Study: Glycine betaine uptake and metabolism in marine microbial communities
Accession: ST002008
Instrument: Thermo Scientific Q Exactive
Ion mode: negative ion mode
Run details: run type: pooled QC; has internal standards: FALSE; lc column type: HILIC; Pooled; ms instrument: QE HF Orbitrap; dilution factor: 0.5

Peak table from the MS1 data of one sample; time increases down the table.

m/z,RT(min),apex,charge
187.062,18.90,2.2e5,-
119.024,18.90,1.3e5,-
174.974,18.91,1.1e5,-
60.974,18.96,1.5e5,-
256.911,18.96,1.5e5,-
127.050,18.96,9.0e4,-
184.937,18.98,6.9e4,-
66.009,18.99,2.1e5,-
134.071,18.99,9.5e4,-
207.953,19.01,1.1e5,-
227.990,19.02,2.2e5,-
245.914,19.02,1.8e5,-
122.035,19.05,4.3e5,-
222.930,19.05,2.5e5,-
146.071,19.05,1.9e5,-
160.051,19.05,1.8e5,-
232.924,19.05,1.3e5,-
60.979,19.07,3.2e5,-
61.005,19.07,2.7e5,-
187.062,19.07,1.7e5,-
144.056,19.07,1.7e5,-
216.089,19.09,9.7e4,-
61.003,19.10,3.5e5,-
123.901,19.10,1.3e5,-
160.051,19.16,8.7e4,-
177.078,19.18,1.8e5,-
274.909,19.18,1.5e5,-
248.923,19.18,1.3e5,-
80.011,19.18,1.3e5,-
65.997,19.20,1.7e5,-
202.073,19.21,1.8e5,-
89.023,19.21,1.5e5,-
146.072,19.21,1.4e5,-
133.984,19.23,1.9e5,-
214.933,19.23,1.6e5,-
246.930,19.23,1.5e5,-
227.987,19.24,2.2e5,-
129.091,19.24,1.2e5,-
249.970,19.24,1.0e5,-
184.937,19.26,8.9e4,-
253.903,19.27,1.9e5,-
203.928,19.29,1.4e5,-
223.925,19.30,9.3e4,-
111.019,19.32,1.3e5,-
137.940,19.32,1.1e5,-
61.998,19.34,1.9e5,-
101.023,19.34,1.4e5,-
60.967,19.35,3.0e5,-
227.990,19.35,2.2e5,-
322.918,19.35,9.8e4,-
148.961,19.37,5.4e5,-
61.005,19.37,2.2e5,-
60.979,19.38,2.0e5,-
60.973,19.40,1.5e5,-
160.051,19.41,1.7e5,-
244.904,19.41,1.3e5,-
232.924,19.43,1.8e5,-
186.078,19.45,3.1e5,-
147.067,19.45,2.1e5,-
166.061,19.45,2.1e5,-
149.046,19.45,2.1e5,-
82.029,19.46,5.0e5,-
150.066,19.46,3.8e5,-
108.019,19.46,3.7e5,-
190.073,19.46,1.8e5,-
146.035,19.46,1.7e5,-
173.046,19.46,1.5e5,-
87.019,19.48,1.1e5,-
191.975,19.49,1.0e5,-
134.071,19.49,9.5e4,-
61.991,19.51,1.3e5,-
92.024,19.52,5.4e5,-
107.024,19.52,5.1e5,-
171.067,19.52,3.8e5,-
162.067,19.52,2.6e5,-
202.073,19.52,2.2e5,-
93.008,19.52,2.2e5,-
172.062,19.52,2.1e5,-
137.035,19.52,2.0e5,-
119.024,19.52,1.9e5,-
216.089,19.52,1.9e5,-
198.078,19.52,1.9e5,-
133.040,19.52,1.8e5,-
144.056,19.52,1.8e5,-
90.009,19.52,1.8e5,-
164.046,19.52,1.8e5,-
96.008,19.52,1.5e5,-
245.914,19.52,1.4e5,-
227.990,19.57,2.0e5,-
123.901,19.59,1.4e5,-
314.882,19.59,1.2e5,-
146.024,19.59,7.3e4,-
61.017,19.60,3.6e5,-
61.027,19.60,3.5e5,-
172.976,19.60,3.1e5,-
125.035,19.62,2.6e5,-
80.011,19.62,1.1e5,-
60.967,19.63,4.4e5,-
187.062,19.63,2.6e5,-
146.072,19.63,1.7e5,-
114.935,19.63,1.5e5,-
61.036,19.68,3.2e5,-
61.027,19.68,2.6e5,-
256.911,19.68,1.8e5,-
173.046,19.68,1.4e5,-
339.905,19.68,1.1e5,-
203.929,19.68,1.0e5,-
107.037,19.70,1.2e5,-
60.978,19.73,2.0e5,-
80.916,19.74,1.2e5,-
166.054,19.74,9.0e4,-
117.018,19.76,1.8e5,-
87.019,19.80,1.6e5,-
105.935,19.80,1.3e5,-
61.004,19.82,2.6e5,-
227.987,19.82,2.2e5,-
295.887,19.82,1.5e5,-
214.933,19.85,1.8e5,-
165.019,19.85,1.3e5,-
100.003,19.85,1.2e5,-
138.019,19.85,1.1e5,-
245.914,19.88,1.3e5,-
273.925,19.88,9.9e4,-
101.023,19.90,1.8e5,-
266.411,19.90,1.2e5,-
244.904,19.90,1.1e5,-
112.998,19.90,1.1e5,-
232.924,19.91,1.1e5,-
338.896,19.91,1.0e5,-
124.051,19.93,5.0e5,-
65.997,19.93,4.4e5,-
90.009,19.93,2.4e5,-
140.046,19.93,2.2e5,-
173.082,19.93,2.0e5,-
96.008,19.93,1.9e5,-
94.029,19.93,1.7e5,-
123.019,19.93,1.4e5,-
193.073,19.93,1.4e5,-
222.930,19.93,1.2e5,-
164.082,19.93,1.2e5,-
198.956,19.93,9.7e4,-
256.947,19.95,1.6e5,-
89.023,19.95,1.3e5,-
143.107,19.96,2.2e5,-
112.985,19.96,1.1e5,-
227.989,19.99,2.1e5,-
80.011,19.99,1.3e5,-
61.998,20.01,2.3e5,-
253.903,20.01,1.7e5,-
127.050,20.04,1.5e5,-
80.916,20.04,9.4e4,-
201.078,20.05,1.7e5,-
61.004,20.07,2.2e5,-
146.072,20.09,1.9e5,-
228.089,20.09,1.5e5,-
141.001,20.09,9.8e4,-
158.047,20.09,6.9e4,-
107.043,20.12,5.0e5,-
186.078,20.12,3.9e5,-
149.046,20.12,3.8e5,-
160.051,20.12,3.4e5,-
93.008,20.12,3.3e5,-
173.046,20.12,3.0e5,-
144.056,20.12,2.4e5,-
190.073,20.12,2.4e5,-
164.046,20.12,2.3e5,-
173.083,20.12,2.3e5,-
198.078,20.12,2.2e5,-
178.062,20.12,2.1e5,-
191.057,20.12,2.0e5,-
87.019,20.12,1.7e5,-
203.093,20.12,1.4e5,-
120.019,20.12,1.3e5,-
205.073,20.12,1.2e5,-
227.985,20.16,2.2e5,-
134.071,20.16,1.6e5,-
226.054,20.18,4.0e5,-
61.037,20.18,1.6e5,-
88.003,20.20,1.5e5,-
101.034,20.20,1.2e5,-
100.003,20.20,1.1e5,-
92.049,20.21,1.9e5,-
220.917,20.21,1.4e5,-
192.972,20.21,1.1e5,-
61.027,20.23,3.6e5,-
60.974,20.23,1.8e5,-
140.046,20.23,1.0e5,-
112.985,20.24,1.3e5,-
100.039,20.26,1.6e5,-
256.947,20.27,1.8e5,-
137.940,20.27,9.7e4,-
265.910,20.29,1.7e5,-
129.091,20.30,1.2e5,-
214.933,20.32,1.9e5,-
94.963,20.34,9.0e4,-
60.967,20.37,3.9e5,-
171.138,20.37,1.1e5,-
133.059,20.38,1.4e5,-
107.037,20.38,1.3e5,-
337.907,20.43,1.9e5,-
